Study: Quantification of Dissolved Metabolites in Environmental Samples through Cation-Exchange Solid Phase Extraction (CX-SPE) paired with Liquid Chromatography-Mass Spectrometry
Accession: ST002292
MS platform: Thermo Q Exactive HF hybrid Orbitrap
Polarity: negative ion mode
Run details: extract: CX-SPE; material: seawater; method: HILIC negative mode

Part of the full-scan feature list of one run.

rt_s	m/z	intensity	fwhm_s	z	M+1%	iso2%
118	237.077	2.8e5	6	-	-	-
118	193.050	2.8e5	6	-	-	-
118	92.026	8.2e4	6	-	-	-
118	122.024	7.8e4	16	-	-	-
118	239.093	6.1e4	31	-	-	-
118	250.145	5.1e4	34	-	-	-
118	127.039	4.9e4	12	-	-	-
118	421.170	4.6e4	9	-	-	-
118	120.044	4.0e4	10	-	-	-
119	220.989	2.8e5	7	-	-	-
119	457.075	1.6e5	4	-	-	-
119	61.998	9.3e4	41	-	-	-
119	260.982	8.3e4	6	-	-	-
119	227.180	8.2e4	12	-	-	-
119	169.834	7.1e4	20	-	-	-
119	217.108	3.9e4	7	-	-	-
120	148.070	2.8e5	7	-	-	-
120	410.095	2.6e5	6	-	-	-
120	138.066	2.3e5	5	-	-	-
120	116.024	1.8e5	6	-	-	-
120	306.086	1.2e5	6	-	-	-
120	79.029	1.1e5	6	-	-	-
120	421.004	1.1e5	5	-	-	-
120	141.091	1.0e5	14	-	-	-
120	189.113	9.4e4	7	-	-	-
120	61.027	9.2e4	10	-	-	-
120	388.051	8.6e4	6	-	-	-
120	127.050	8.2e4	7	-	-	-
120	152.071	7.9e4	35	-	-	-
120	306.076	7.8e4	5	-	-	-
120	198.281	7.6e4	5	-	-	-
120	94.040	7.3e4	7	-	-	-
120	199.737	6.5e4	7	-	-	-
120	151.051	4.5e4	9	-	-	-
120	256.966	4.5e4	6	-	-	-
121	122.035	2.8e5	4	-	-	-
121	168.030	2.8e5	7	-	-	-
121	108.056	2.5e5	4	-	-	-
121	65.997	2.5e5	4	-	-	-
121	93.008	2.4e5	8	-	-	-
121	129.055	2.3e5	7	-	-	-
121	107.024	2.3e5	4	-	-	-
121	97.040	2.1e5	6	-	-	-
121	90.009	2.0e5	21	-	-	-
121	134.071	1.5e5	10	-	-	-
121	69.008	1.3e5	9	-	-	-
121	372.973	1.1e5	7	-	-	-
121	212.131	9.8e4	25	-	-	-
121	110.043	8.6e4	7	-	-	-
121	122.071	8.2e4	15	-	-	-
121	76.003	7.9e4	4	-	-	-
121	112.039	6.9e4	22	-	-	-
121	241.218	6.3e4	33	-	-	-
121	61.009	5.9e4	12	-	-	-
121	153.006	5.7e4	4	-	-	-
121	100.003	5.2e4	9	-	-	-
121	93.045	4.6e4	12	-	-	-
121	111.008	4.4e4	13	-	-	-
121	125.071	4.3e4	7	-	-	-
122	180.033	2.0e5	6	-	-	-
122	199.097	1.6e5	11	-	-	-
122	167.836	6.3e4	19	-	-	-
122	113.096	5.1e4	4	-	-	-
123	193.017	1.5e5	5	-	-	-
123	150.049	7.6e4	9	-	-	-
123	108.021	7.4e4	13	-	-	-
124	182.013	2.6e5	6	-	-	-
124	160.076	5.3e4	9	-	-	-
125	239.002	2.8e5	6	-	-	-
125	204.066	1.0e5	5	-	-	-
125	171.012	8.1e4	5	-	-	-
125	172.991	7.4e4	6	-	-	-
125	176.082	5.8e4	23	-	-	-
125	101.035	5.0e4	9	-	-	-
125	254.104	4.9e4	14	-	-	-
125	181.025	4.1e4	6	-	-	-
126	214.145	1.5e5	6	-	-	-
126	133.065	9.7e4	26	-	-	-
126	229.018	9.5e4	7	-	-	-
126	182.020	9.3e4	6	-	-	-
126	304.066	7.7e4	5	-	-	-
126	139.051	6.9e4	19	-	-	-
126	152.022	6.9e4	4	-	-	-
126	169.066	5.2e4	4	-	-	-
126	172.070	5.1e4	14	-	-	-
126	139.076	4.3e4	11	-	-	-
126	211.074	3.8e4	8	-	-	-
127	163.040	1.5e5	6	-	-	-
127	147.019	4.9e4	59	-	-	-
127	255.100	4.5e4	12	-	-	-
127	251.105	4.0e4	7	-	-	-
128	196.007	1.4e5	5	-	-	-
128	110.024	1.2e5	20	-	-	-
128	396.080	8.2e4	5	-	-	-
128	269.969	6.5e4	7	-	-	-
128	165.963	6.2e4	6	-	-	-
128	336.391	4.9e4	6	-	-	-
128	265.157	4.3e4	10	-	-	-
129	185.990	2.9e5	6	-	-	-
129	271.192	8.9e4	8	-	-	-
129	211.277	6.8e4	9	-	-	-
129	358.957	6.8e4	5	-	-	-
129	218.050	6.8e4	9	-	-	-
129	98.955	6.0e4	8	-	-	-
129	336.402	5.3e4	6	-	-	-
129	120.045	5.0e4	10	-	-	-
129	224.984	4.8e4	5	-	-	-
129	137.060	4.3e4	10	-	-	-
129	174.121	4.2e4	6	-	-	-
129	125.899	3.8e4	18	-	-	-
130	135.091	1.6e5	7	-	-	-
130	151.039	1.4e5	10	-	-	-
130	115.029	9.0e4	10	-	-	-
130	142.040	5.4e4	8	-	-	-
130	213.023	2.9e5	7	-	-	-
130	149.024	2.7e5	7	-	-	-
130	211.007	9.3e4	5	-	-	-
130	167.997	6.0e4	4	-	-	-
130	177.055	5.0e4	15	-	-	-
130	227.105	4.4e4	20	-	-	-
131	221.045	1.7e5	5	-	-	-
131	159.044	1.6e5	6	-	-	-
131	151.092	1.2e5	7	-	-	-
131	100.960	7.9e4	9	-	-	-
131	261.114	5.5e4	14	-	-	-
131	328.156	4.4e4	11	-	-	-
131	129.030	4.2e4	26	-	-	-
131	386.183	3.8e4	15	-	-	-
132	174.970	9.1e4	7	-	-	-
132	182.082	7.5e4	10	-	-	-
132	385.094	7.3e4	4	-	-	-
132	269.104	5.5e4	26	-	-	-
132	205.051	5.0e4	17	-	-	-
133	261.135	1.8e5	5	-	-	-
133	192.043	1.6e5	6	-	-	-
133	92.021	1.5e5	5	-	-	-
133	115.039	1.4e5	6	-	-	-
133	93.018	8.5e4	6	-	-	-
133	229.051	6.6e4	4	-	-	-
133	126.030	6.2e4	12	-	-	-
133	108.044	6.1e4	24	-	-	-
133	220.062	5.8e4	10	-	-	-
133	61.004	5.5e4	8	-	-	-
133	183.004	4.9e4	26	-	-	-
133	214.109	4.7e4	8	-	-	-
134	74.990	2.8e5	5	-	-	-
134	256.029	2.5e5	5	-	-	-
134	185.082	2.3e5	9	-	-	-
134	166.081	2.3e5	4	-	-	-
134	337.990	1.8e5	4	-	-	-
134	203.093	1.1e5	16	-	-	-
134	153.981	8.6e4	7	-	-	-
134	185.129	8.5e4	4	-	-	-
134	209.129	8.1e4	4	-	-	-
134	199.061	7.9e4	9	-	-	-
134	113.060	7.4e4	18	-	-	-
134	196.055	6.9e4	5	-	-	-
134	139.092	6.7e4	4	-	-	-
134	189.113	5.8e4	7	-	-	-
134	172.097	5.6e4	5	-	-	-
134	96.044	5.3e4	6	-	-	-
134	222.077	5.0e4	7	-	-	-
134	93.018	4.1e4	17	-	-	-
134	240.088	4.0e4	5	-	-	-
134	194.082	3.9e4	9	-	-	-
134	195.066	3.8e4	4	-	-	-
135	131.070	3.0e5	4	-	-	-
135	127.039	2.4e5	4	-	-	-
135	123.044	2.0e5	4	-	-	-
135	235.025	1.9e5	5	-	-	-
135	161.082	1.8e5	6	-	-	-
135	97.065	1.7e5	4	-	-	-
135	241.145	1.6e5	6	-	-	-
135	204.017	1.5e5	4	-	-	-
135	127.076	1.4e5	8	-	-	-
135	113.023	1.4e5	4	-	-	-
135	185.045	1.3e5	11	-	-	-
135	150.055	1.2e5	5	-	-	-
135	178.050	1.1e5	3	-	-	-
135	141.055	1.1e5	6	-	-	-
135	233.103	1.0e5	4	-	-	-
135	83.049	9.4e4	3	-	-	-
135	164.071	9.0e4	4	-	-	-
135	153.031	8.4e4	6	-	-	-
135	217.108	7.9e4	7	-	-	-
135	126.055	7.8e4	5	-	-	-
135	125.060	7.8e4	9	-	-	-
135	171.029	7.2e4	7	-	-	-
135	197.082	7.1e4	12	-	-	-
135	111.044	7.1e4	39	-	-	-
135	206.082	6.3e4	4	-	-	-
135	175.097	6.2e4	6	-	-	-
135	211.097	5.7e4	6	-	-	-
135	155.035	5.7e4	13	-	-	-
135	179.071	5.6e4	7	-	-	-
135	117.928	4.5e4	50	-	-	-
135	242.104	4.2e4	13	-	-	-
135	229.072	4.0e4	12	-	-	-
135	142.050	3.8e4	7	-	-	-
135	158.054	3.7e4	8	-	-	-
136	192.066	1.8e5	6	-	-	-
136	168.030	1.5e5	11	-	-	-
136	312.171	1.5e5	9	-	-	-
136	170.082	1.4e5	6	-	-	-
136	215.093	1.1e5	10	-	-	-
136	182.046	9.5e4	8	-	-	-
136	227.129	9.0e4	9	-	-	-
136	313.176	6.6e4	4	-	-	-
136	212.878	6.2e4	56	-	-	-
136	231.088	6.1e4	18	-	-	-
136	310.130	4.5e4	9	-	-	-
136	116.071	4.0e4	11	-	-	-
137	140.071	1.1e5	37	-	-	-
137	503.208	6.6e4	15	-	-	-
137	227.174	6.4e4	27	-	-	-
137	165.996	5.4e4	8	-	-	-
137	208.043	4.5e4	48	-	-	-
137	88.987	4.4e4	25	-	-	-
137	504.192	4.4e4	6	-	-	-
137	181.062	3.9e4	6	-	-	-
139	156.066	9.6e4	26	-	-	-
139	96.969	6.8e4	49	-	-	-
139	119.034	6.4e4	28	-	-	-
139	421.170	5.5e4	22	-	-	-
140	167.053	1.6e5	60	-	-	-
140	420.171	7.1e4	13	-	-	-
140	178.054	5.4e4	45	-	-	-
140	419.186	3.9e4	9	-	-	-
141	143.034	1.3e5	21	-	-	-
141	471.943	4.1e4	11	-	-	-
141	116.959	4.0e4	38	-	-	-
142	175.062	3.0e5	5	-	-	-
142	93.008	2.9e5	4	-	-	-
142	144.056	2.8e5	5	-	-	-
142	198.078	2.6e5	4	-	-	-
142	146.072	2.5e5	4	-	-	-
142	162.067	2.5e5	4	-	-	-
142	65.997	2.3e5	6	-	-	-
142	135.067	2.3e5	5	-	-	-
142	108.019	2.3e5	4	-	-	-
142	108.056	2.2e5	5	-	-	-
142	189.077	2.2e5	12	-	-	-
142	162.078	1.9e5	5	-	-	-
142	149.046	1.8e5	9	-	-	-
142	123.067	1.7e5	4	-	-	-
142	119.024	1.4e5	4	-	-	-
142	114.019	1.3e5	8	-	-	-
142	158.072	1.1e5	10	-	-	-
142	148.062	1.1e5	4	-	-	-
142	165.077	1.1e5	5	-	-	-
142	109.051	1.0e5	9	-	-	-
142	204.089	9.7e4	4	-	-	-
142	164.046	8.2e4	7	-	-	-
142	123.019	7.3e4	8	-	-	-
142	94.040	7.2e4	4	-	-	-
142	139.051	6.9e4	26	-	-	-
142	137.046	6.8e4	7	-	-	-
142	230.105	6.6e4	10	-	-	-
142	211.074	6.2e4	10	-	-	-
142	94.004	5.9e4	6	-	-	-
142	117.045	5.8e4	35	-	-	-
142	176.057	5.6e4	8	-	-	-
142	150.030	5.4e4	7	-	-	-
142	165.041	5.1e4	29	-	-	-
142	200.057	4.8e4	11	-	-	-
142	115.050	4.4e4	12	-	-	-
142	101.035	4.3e4	34	-	-	-
142	159.030	4.2e4	26	-	-	-
142	162.030	3.9e4	5	-	-	-
142	207.050	3.8e4	12	-	-	-
143	67.029	1.4e5	5	-	-	-
143	138.030	5.5e4	20	-	-	-
143	140.046	5.0e4	23	-	-	-
143	111.008	4.2e4	36	-	-	-
144	355.099	1.4e5	80	-	-	-
144	194.906	1.1e5	34	-	-	-
144	238.072	1.0e5	10	-	-	-
144	393.010	4.2e4	169	-	-	-
144	436.166	4.1e4	9	-	-	-
148	141.000	1.4e5	6	-	-	-
148	236.906	5.8e4	14	-	-	-
148	212.019	7.5e4	7	-	-	-
148	169.053	7.0e4	20	-	-	-
148	227.169	5.5e4	26	-	-	-
149	114.935	2.2e5	11	-	-	-
149	195.926	5.6e4	8	-	-	-
149	379.139	5.3e4	57	-	-	-
149	78.973	4.3e4	20	-	-	-
150	76.987	7.3e4	7	-	-	-
150	61.027	5.9e4	20	-	-	-
150	61.005	4.7e4	21	-	-	-
150	88.003	4.6e4	9	-	-	-
150	93.045	4.4e4	24	-	-	-
150	205.073	4.4e4	15	-	-	-
150	185.154	4.0e4	9	-	-	-
150	162.030	4.0e4	33	-	-	-
150	223.073	3.9e4	15	-	-	-
151	149.046	1.6e5	12	-	-	-
151	161.083	1.3e5	13	-	-	-
151	120.019	6.6e4	32	-	-	-
151	191.057	4.7e4	40	-	-	-
151	82.960	4.1e4	20	-	-	-
151	137.071	3.9e4	16	-	-	-
151	155.946	3.7e4	25	-	-	-
152	159.067	2.8e5	13	-	-	-
152	90.009	2.6e5	11	-	-	-
152	122.035	2.4e5	9	-	-	-
152	108.056	1.9e5	12	-	-	-
152	138.066	1.7e5	13	-	-	-
152	141.000	1.2e5	7	-	-	-
152	133.040	1.1e5	12	-	-	-
152	135.056	1.1e5	14	-	-	-
152	161.046	1.0e5	14	-	-	-
152	170.061	8.4e4	28	-	-	-
152	110.071	8.3e4	53	-	-	-
152	158.046	7.7e4	11	-	-	-
152	152.046	7.2e4	28	-	-	-
152	199.074	7.1e4	31	-	-	-
152	200.057	5.7e4	22	-	-	-
152	146.046	5.1e4	9	-	-	-
152	241.085	5.1e4	11	-	-	-
152	178.062	5.0e4	9	-	-	-
152	229.084	4.9e4	9	-	-	-
152	176.057	4.9e4	16	-	-	-
152	151.051	4.5e4	10	-	-	-
152	188.919	4.1e4	11	-	-	-
152	126.030	4.1e4	26	-	-	-
153	186.078	2.4e5	13	-	-	-
153	173.083	2.1e5	13	-	-	-
153	162.067	2.0e5	13	-	-	-
153	111.055	2.0e5	11	-	-	-
153	189.078	1.5e5	14	-	-	-
153	134.071	1.5e5	12	-	-	-
153	123.067	1.3e5	12	-	-	-
153	119.061	1.2e5	11	-	-	-
153	312.012	6.9e4	46	-	-	-
153	142.040	6.3e4	20	-	-	-
153	152.082	4.3e4	7	-	-	-
153	201.089	4.3e4	9	-	-	-
153	242.105	4.2e4	20	-	-	-
153	178.073	3.9e4	11	-	-	-
153	177.041	3.6e4	6	-	-	-
154	235.954	7.8e4	22	-	-	-
154	286.913	5.5e4	36	-	-	-
154	176.094	4.3e4	15	-	-	-
154	247.061	3.8e4	22	-	-	-
154	419.187	3.6e4	25	-	-	-
156	337.331	7.5e4	32	-	-	-
156	210.932	6.9e4	36	-	-	-
158	212.133	8.0e4	42	-	-	-
159	250.145	3.7e4	25	-	-	-
160	61.017	8.2e4	8	-	-	-
161	208.934	1.6e5	26	-	-	-
161	389.814	1.2e5	16	-	-	-
162	146.965	7.5e4	33	-	-	-
162	227.105	6.9e4	25	-	-	-
162	237.090	6.1e4	26	-	-	-
162	471.944	5.4e4	12	-	-	-
163	122.035	2.9e5	6	-	-	-
163	144.056	2.2e5	6	-	-	-
163	135.067	2.2e5	5	-	-	-
163	177.078	2.1e5	6	-	-	-
163	146.072	1.9e5	22	-	-	-
163	172.062	1.8e5	6	-	-	-
163	116.024	1.8e5	6	-	-	-
163	162.078	1.6e5	7	-	-	-
163	134.071	1.6e5	5	-	-	-
163	121.040	1.6e5	9	-	-	-
163	185.082	1.5e5	16	-	-	-
163	190.073	1.4e5	6	-	-	-
163	160.051	1.3e5	7	-	-	-
163	183.067	1.3e5	8	-	-	-
163	200.094	1.3e5	4	-	-	-
163	202.073	1.3e5	7	-	-	-
163	216.089	1.2e5	6	-	-	-
163	151.062	9.8e4	6	-	-	-
163	243.100	7.5e4	44	-	-	-
163	146.046	7.2e4	5	-	-	-
163	176.082	5.1e4	17	-	-	-
163	218.105	4.8e4	15	-	-	-
163	187.073	4.5e4	26	-	-	-
163	189.089	3.8e4	4	-	-	-
164	123.067	2.1e5	4	-	-	-
165	188.939	6.7e4	54	-	-	-
165	257.240	3.8e4	17	-	-	-
166	258.922	5.4e4	24	-	-	-
166	198.954	4.5e4	29	-	-	-
166	261.113	3.7e4	18	-	-	-
167	214.080	2.0e5	17	-	-	-
167	308.902	9.6e4	9	-	-	-
169	227.057	5.4e4	48	-	-	-
169	185.154	3.7e4	7	-	-	-
170	560.877	6.4e4	19	-	-	-
170	162.959	6.2e4	51	-	-	-
170	155.946	4.2e4	6	-	-	-
170	124.001	4.0e4	53	-	-	-
171	129.060	1.7e5	4	-	-	-
172	348.870	1.7e5	18	-	-	-
172	130.930	1.7e5	12	-	-	-
172	201.023	1.3e5	16	-	-	-
